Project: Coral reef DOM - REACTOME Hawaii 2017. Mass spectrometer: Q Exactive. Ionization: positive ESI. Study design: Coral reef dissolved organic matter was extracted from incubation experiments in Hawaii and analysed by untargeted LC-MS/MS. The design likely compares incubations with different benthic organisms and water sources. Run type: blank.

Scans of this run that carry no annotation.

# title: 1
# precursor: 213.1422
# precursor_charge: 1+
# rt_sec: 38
213.142; 100
145.043; 30
129.048; 19
195.131; 19
197.111; 10
179.100; 7
131.027; 5
147.022; 3
113.017; 1
195.095; 1
95.016; 1
88.076; 1
$$$$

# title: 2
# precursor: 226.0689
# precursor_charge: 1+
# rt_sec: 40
158.081; 100
161.970; 25
117.980; 17
114.956; 11
203.017; 9
115.964; 8
162.008; 6
116.972; 6
189.001; 6
226.069; 5
143.959; 5
161.929; 3
143.920; 3
87.044; 3
86.060; 3
132.967; 3
140.996; 3
194.115; 3
139.988; 2
202.977; 2
179.980; 2
185.006; 2
193.946; 2
207.964; 2
143.996; 2
105.984; 2
84.960; 2
125.954; 2
$$$$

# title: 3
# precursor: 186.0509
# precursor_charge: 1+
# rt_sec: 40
109.959; 100
163.035; 86
133.965; 29
115.954; 27
162.967; 25
132.957; 24
100.967; 18
153.949; 17
116.962; 16
75.936; 15
150.967; 13
134.973; 13
101.060; 12
144.957; 12
171.959; 12
186.051; 7
117.970; 6
118.977; 6
93.946; 5
87.044; 5
109.065; 4
151.976; 4
84.960; 4
181.045; 3
163.115; 3
123.973; 2
111.957; 2
127.969; 2
$$$$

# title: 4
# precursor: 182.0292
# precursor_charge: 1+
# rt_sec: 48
159.013; 100
130.982; 16
116.966; 13
144.997; 12
156.998; 8
105.963; 3
80.945; 3
131.953; 2
175.008; 2
154.982; 1
141.002; 1
112.966; 1
182.029; 1
98.956; 1
$$$$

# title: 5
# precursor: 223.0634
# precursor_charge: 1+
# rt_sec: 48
208.955; 100
192.964; 84
201.923; 62
223.062; 62
149.024; 28
84.960; 21
178.972; 19
183.913; 16
83.049; 12
$$$$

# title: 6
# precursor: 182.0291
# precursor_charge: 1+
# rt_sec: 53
159.013; 100
130.982; 16
116.966; 13
144.997; 12
156.998; 7
80.945; 3
154.982; 2
131.953; 1
175.008; 1
141.002; 1
98.956; 1
$$$$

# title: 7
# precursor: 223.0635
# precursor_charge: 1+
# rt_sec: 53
192.965; 100
223.064; 85
201.923; 17
82.890; 14
$$$$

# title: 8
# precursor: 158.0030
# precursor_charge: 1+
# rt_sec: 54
125.003; 100
106.992; 50
97.008; 39
111.968; 11
78.997; 9
84.960; 9
129.978; 3
158.003; 2
88.952; 2
102.970; 2
148.019; 2
$$$$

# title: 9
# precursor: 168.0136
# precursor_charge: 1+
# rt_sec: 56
144.997; 100
130.982; 47
116.966; 11
84.960; 3
142.982; 2
126.987; 2
105.963; 2
168.013; 2
80.945; 1
112.971; 1
153.998; 1
$$$$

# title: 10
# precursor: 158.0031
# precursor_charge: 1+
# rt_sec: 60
125.003; 100
106.992; 50
97.008; 39
78.997; 10
158.004; 3
111.968; 2
148.019; 2
130.008; 1
$$$$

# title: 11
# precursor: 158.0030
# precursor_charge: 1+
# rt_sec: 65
125.003; 100
106.992; 49
97.008; 39
78.997; 9
111.968; 2
158.003; 2
148.019; 2
130.008; 1
$$$$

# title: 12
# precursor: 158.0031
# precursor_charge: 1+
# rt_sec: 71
125.003; 100
106.992; 48
97.008; 38
78.997; 10
158.004; 2
111.968; 2
148.019; 1
130.008; 1
$$$$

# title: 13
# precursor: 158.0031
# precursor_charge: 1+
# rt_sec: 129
125.003; 100
106.992; 49
97.008; 37
78.997; 9
148.019; 2
158.004; 2
111.968; 2
$$$$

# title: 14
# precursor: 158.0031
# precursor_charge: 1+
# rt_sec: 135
125.003; 100
106.992; 48
97.008; 37
78.997; 9
158.004; 3
111.969; 1
102.091; 1
$$$$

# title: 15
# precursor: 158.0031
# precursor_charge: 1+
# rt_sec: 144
125.003; 100
106.992; 51
97.008; 40
78.997; 10
158.003; 2
148.019; 1
$$$$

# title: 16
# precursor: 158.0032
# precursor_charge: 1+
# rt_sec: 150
125.003; 100
106.992; 48
97.008; 37
78.997; 9
158.003; 2
148.019; 2
$$$$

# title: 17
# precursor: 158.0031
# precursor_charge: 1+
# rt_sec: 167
125.003; 100
106.992; 49
97.008; 44
87.044; 17
78.997; 10
86.060; 5
158.003; 3
148.019; 2
$$$$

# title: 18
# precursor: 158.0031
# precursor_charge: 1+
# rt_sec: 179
125.003; 100
106.992; 48
97.008; 37
87.044; 13
78.997; 8
86.060; 4
158.003; 2
$$$$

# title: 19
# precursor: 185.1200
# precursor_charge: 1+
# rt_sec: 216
84.960; 100
162.008; 31
102.970; 23
143.997; 20
117.979; 14
116.972; 10
114.956; 9
115.964; 5
132.967; 4
120.981; 4
116.002; 3
134.013; 3
161.970; 3
167.107; 3
149.096; 2
139.988; 2
121.101; 2
$$$$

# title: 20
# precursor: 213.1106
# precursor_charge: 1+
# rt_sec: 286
213.111; 100
145.043; 45
88.076; 33
195.131; 30
129.048; 23
82.945; 20
197.110; 8
83.022; 6
179.100; 6
131.027; 6
86.895; 4
$$$$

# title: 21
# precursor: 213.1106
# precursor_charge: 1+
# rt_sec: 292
213.111; 100
88.076; 52
145.043; 44
129.048; 42
195.131; 39
197.111; 6
179.099; 6
167.107; 6
$$$$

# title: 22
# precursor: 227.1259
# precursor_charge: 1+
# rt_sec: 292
227.126; 100
90.977; 84
163.002; 15
159.085; 6
158.964; 5
171.064; 4
84.960; 4
107.085; 4
95.086; 3
88.123; 3
$$$$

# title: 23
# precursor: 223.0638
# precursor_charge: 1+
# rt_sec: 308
149.023; 100
223.064; 43
211.879; 9
204.092; 9
219.205; 8
135.081; 7
$$$$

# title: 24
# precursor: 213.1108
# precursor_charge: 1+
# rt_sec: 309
213.112; 100
145.043; 76
195.130; 55
88.076; 51
129.048; 36
179.099; 13
197.111; 10
131.027; 6
82.945; 6
$$$$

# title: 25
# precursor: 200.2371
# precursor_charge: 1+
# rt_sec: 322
200.237; 100
128.951; 32
146.962; 24
158.961; 13
88.968; 9
135.945; 5
90.977; 4
117.960; 4
153.955; 3
110.883; 2
$$$$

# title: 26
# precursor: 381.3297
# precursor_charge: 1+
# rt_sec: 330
381.330; 100
145.043; 13
129.048; 11
363.319; 8
173.911; 1
$$$$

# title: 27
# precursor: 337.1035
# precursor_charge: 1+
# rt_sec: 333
337.103; 100
322.270; 3
259.812; 3
98.035; 2
297.938; 2
89.916; 2
$$$$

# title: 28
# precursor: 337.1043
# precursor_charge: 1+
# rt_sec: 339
337.103; 100
235.047; 4
329.109; 4
326.245; 4
$$$$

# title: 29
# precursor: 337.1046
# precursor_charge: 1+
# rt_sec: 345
337.104; 100
291.192; 2
245.883; 2
175.145; 2
244.261; 1
$$$$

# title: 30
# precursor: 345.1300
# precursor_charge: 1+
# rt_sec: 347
345.131; 100
87.044; 21
245.078; 9
95.085; 9
229.754; 7
299.123; 7
95.016; 7
134.024; 7
90.977; 7
130.900; 6
88.076; 6
85.101; 6
332.757; 6
$$$$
